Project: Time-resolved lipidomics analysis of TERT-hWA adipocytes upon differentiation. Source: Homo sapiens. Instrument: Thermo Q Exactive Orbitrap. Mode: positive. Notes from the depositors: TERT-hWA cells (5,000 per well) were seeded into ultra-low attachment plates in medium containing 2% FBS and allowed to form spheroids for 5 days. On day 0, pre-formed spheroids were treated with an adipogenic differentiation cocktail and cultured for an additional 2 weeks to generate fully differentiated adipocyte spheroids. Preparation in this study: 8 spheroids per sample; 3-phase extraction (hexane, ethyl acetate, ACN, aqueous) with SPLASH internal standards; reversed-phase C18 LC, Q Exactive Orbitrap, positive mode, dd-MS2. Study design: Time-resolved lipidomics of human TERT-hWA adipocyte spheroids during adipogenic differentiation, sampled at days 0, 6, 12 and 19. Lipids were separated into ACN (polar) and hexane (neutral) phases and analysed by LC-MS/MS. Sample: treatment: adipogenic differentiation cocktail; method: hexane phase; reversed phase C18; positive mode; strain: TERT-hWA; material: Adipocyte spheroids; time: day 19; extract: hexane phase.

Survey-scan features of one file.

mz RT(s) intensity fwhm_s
286.2014 835 3.9e4 48
516.4261 835 3.8e4 32
793.6147 837 1.6e5 16
795.4978 837 1.4e5 16
549.4723 837 1.4e5 13
863.4867 837 1.4e5 13
808.7029 837 1.4e5 27
724.6092 837 1.3e5 13
770.6480 837 1.2e5 13
814.6616 837 7.4e4 11
806.6862 837 6.6e4 57
329.2301 837 6.4e4 373
794.6872 837 6.0e4 19
375.2144 837 5.2e4 48
271.2269 837 4.5e4 142
355.2830 840 1.3e5 14
628.4994 840 8.8e4 30
300.2170 840 5.9e4 325
285.2983 840 5.7e4 252
751.5621 840 5.5e4 35
832.7024 840 4.8e4 24
316.2121 840 4.5e4 263
745.5937 843 1.7e5 19
740.6385 843 1.7e5 21
642.5687 843 1.0e5 14
299.2581 843 4.7e4 16
352.2330 843 4.4e4 24
285.2425 843 3.9e4 40
346.0097 846 5.5e4 390
402.3582 846 5.0e4 255
265.1802 846 4.7e4 54
308.2071 846 3.8e4 38
732.6134 851 8.2e4 35
578.5425 851 6.1e4 59
699.5540 851 5.4e4 27
888.7666 851 5.0e4 14
258.1704 851 4.8e4 30
777.8135 851 4.5e4 140
317.1153 854 1.6e5 59
701.4100 854 1.4e5 40
694.5979 854 9.9e4 51
647.4030 854 8.0e4 11
562.5207 854 6.3e4 86
304.3002 854 4.2e4 51
288.2172 854 3.9e4 38
746.5410 856 1.1e5 11
751.4979 856 9.9e4 11
780.5911 856 8.8e4 27
409.2721 856 4.0e4 38
906.8267 859 4.6e4 296
456.2308 859 4.1e4 32
837.6594 859 3.2e4 19
417.3778 862 4.1e4 40
439.8726 862 3.5e4 13
807.5615 867 1.9e5 11
802.6061 867 1.8e5 13
352.2484 867 4.5e4 43
283.1515 867 4.4e4 32
689.5127 870 1.5e5 24
442.3033 870 4.9e4 46
434.7810 870 4.7e4 40
606.7878 870 4.5e4 67
257.1000 870 4.0e4 19
362.7595 870 3.3e4 27
806.6096 873 1.8e5 13
783.5336 873 1.4e5 13
799.5078 873 9.8e4 11
455.3141 873 3.9e4 29
334.8374 873 3.8e4 35
857.6642 875 2.1e5 16
495.8346 875 4.6e4 54
293.1733 875 4.5e4 54
385.2354 875 4.3e4 37
378.3584 878 3.9e4 40
516.4574 881 6.1e4 11
334.3317 881 5.6e4 236
906.8280 881 3.9e4 19
352.1031 881 3.9e4 38
381.3414 881 3.8e4 38
831.6481 883 7.3e4 21
271.0331 883 6.1e4 54
349.0604 883 5.4e4 54
391.1077 883 4.4e4 59
974.8136 886 5.0e4 124
335.1749 886 4.7e4 43
476.9057 886 4.0e4 21
384.3475 886 3.8e4 21
317.3055 886 3.5e4 29
448.3508 886 3.4e4 32
834.7191 889 2.4e5 56
855.6477 889 7.0e4 27
674.7748 889 4.5e4 35
269.0747 889 4.3e4 46
332.9160 889 4.1e4 32
285.2427 889 4.0e4 32
812.7245 889 3.7e4 11
422.2905 889 3.6e4 29
865.6898 891 1.5e5 32
694.7189 891 1.1e5 21
631.5547 891 6.2e4 11
